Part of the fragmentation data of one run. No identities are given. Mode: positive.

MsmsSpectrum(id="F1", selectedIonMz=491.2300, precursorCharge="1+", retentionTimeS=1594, peaks=[
    (377.1361, 5.9),
    (378.1125, 26.3),
    (379.1157, 44.4),
    (433.2899, 3.2),
    (434.2295, 26.8),
    (435.1740, 100.0),
    (473.4045, 7.0),
    (474.4829, 2.9)
])

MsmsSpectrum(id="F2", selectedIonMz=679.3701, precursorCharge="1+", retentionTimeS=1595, peaks=[
    (194.1326, 49.4),
    (220.1096, 51.2),
    (320.2762, 38.9),
    (382.2809, 74.0),
    (619.4523, 36.0),
    (623.2271, 100.0),
    (632.7485, 45.2),
    (644.5516, 38.9),
    (661.5993, 69.5),
    (662.4737, 53.8)
])

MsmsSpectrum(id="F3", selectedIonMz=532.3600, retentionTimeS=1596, peaks=[
    (375.1759, 51.3),
    (431.2390, 100.0),
    (487.3021, 79.2),
    (532.3608, 35.7)
])

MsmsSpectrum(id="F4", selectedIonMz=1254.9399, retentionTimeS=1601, peaks=[
    (349.3366, 15.4),
    (522.1812, 7.0),
    (523.4676, 17.4),
    (639.6158, 8.6),
    (812.8427, 6.9),
    (871.8146, 7.9),
    (987.8932, 18.3),
    (1236.2015, 7.3),
    (1237.2277, 19.8),
    (1238.0325, 100.0)
])

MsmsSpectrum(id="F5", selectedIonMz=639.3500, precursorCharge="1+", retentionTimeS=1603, peaks=[
    (337.0282, 2.2),
    (338.0299, 2.5),
    (393.0897, 4.5),
    (394.0942, 6.6),
    (395.0962, 6.3),
    (433.1581, 2.3),
    (526.1891, 12.2),
    (527.1918, 27.0),
    (582.2515, 26.3),
    (583.2546, 100.0)
])

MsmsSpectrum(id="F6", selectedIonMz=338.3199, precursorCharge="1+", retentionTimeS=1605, peaks=[
    (170.2080, 13.2),
    (212.1160, 9.8),
    (226.2875, 9.5),
    (236.1338, 9.2),
    (240.1407, 8.5),
    (302.2712, 8.2),
    (303.3475, 49.2),
    (306.2512, 15.9),
    (320.3448, 62.8),
    (321.2994, 100.0)
])

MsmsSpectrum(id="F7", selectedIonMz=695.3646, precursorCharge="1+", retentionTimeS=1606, peaks=[
    (283.3556, 9.5),
    (489.1729, 15.9),
    (490.2648, 5.7),
    (622.3340, 9.3),
    (637.4475, 11.7),
    (639.3253, 100.0),
    (640.2877, 14.7),
    (663.7263, 7.4),
    (667.6181, 7.2),
    (677.6112, 8.8)
])

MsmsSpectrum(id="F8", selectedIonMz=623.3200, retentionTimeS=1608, peaks=[
    (147.1183, 1.2),
    (189.1655, 0.7),
    (244.9999, 0.9),
    (295.1109, 0.6),
    (377.0963, 0.7),
    (378.0983, 0.9),
    (433.1583, 6.1),
    (434.1617, 12.3),
    (435.1650, 4.9),
    (623.3237, 100.0)
])

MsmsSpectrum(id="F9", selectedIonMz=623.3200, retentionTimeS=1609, peaks=[
    (336.1898, 11.8),
    (417.1675, 46.2),
    (433.1495, 38.3),
    (434.1615, 60.5),
    (435.1640, 18.5),
    (510.2343, 26.3),
    (511.1920, 39.0),
    (566.3494, 44.0),
    (567.3144, 100.0),
    (614.9730, 15.2)
])

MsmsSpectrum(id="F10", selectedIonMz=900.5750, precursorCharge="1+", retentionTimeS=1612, peaks=[
    (313.1870, 11.4),
    (509.3519, 19.1),
    (565.5540, 11.8),
    (615.6404, 12.9),
    (621.4844, 100.0),
    (632.5876, 15.2),
    (653.6866, 11.3),
    (665.7870, 12.7),
    (863.2415, 13.9),
    (882.6571, 13.3)
])

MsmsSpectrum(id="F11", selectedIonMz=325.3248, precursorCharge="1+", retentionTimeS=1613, peaks=[
    (111.0421, 5.8),
    (141.1026, 6.5),
    (151.1181, 8.8),
    (165.1514, 9.3),
    (267.2863, 10.4),
    (280.3433, 68.8),
    (281.3113, 10.4),
    (290.1800, 11.7),
    (293.2802, 9.9),
    (307.2611, 100.0)
])

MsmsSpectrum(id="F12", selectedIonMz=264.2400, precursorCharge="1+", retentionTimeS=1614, peaks=[
    (95.0911, 9.7),
    (109.1076, 10.9),
    (123.1069, 11.4),
    (135.0986, 7.5),
    (149.1566, 8.3),
    (150.1230, 7.7),
    (163.1183, 7.6),
    (166.1717, 6.9),
    (245.2135, 35.2),
    (246.2361, 100.0)
])

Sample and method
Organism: Mus musculus
MS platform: LTQ Orbitrap Velos
Preparation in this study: Lipid extraction from about 2x10^5 dendritic cells; LC-MS in positive ion mode on an LTQ Orbitrap Velos.
Study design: Lipidomics of mouse dendritic cells infected with wild-type West Nile virus (NY strain), compared with mock-inoculated and untreated cells. Cells were sampled over a time course from 0 to 24 hours with two biological replicates per condition.
Run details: material: dendritic cells; treatment: untreated; method: lipidomics, positive mode, LTQ Orbitrap Velos; time: 0 h
Data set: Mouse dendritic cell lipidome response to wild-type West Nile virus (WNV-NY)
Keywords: omics, proteomics, West Nile virus
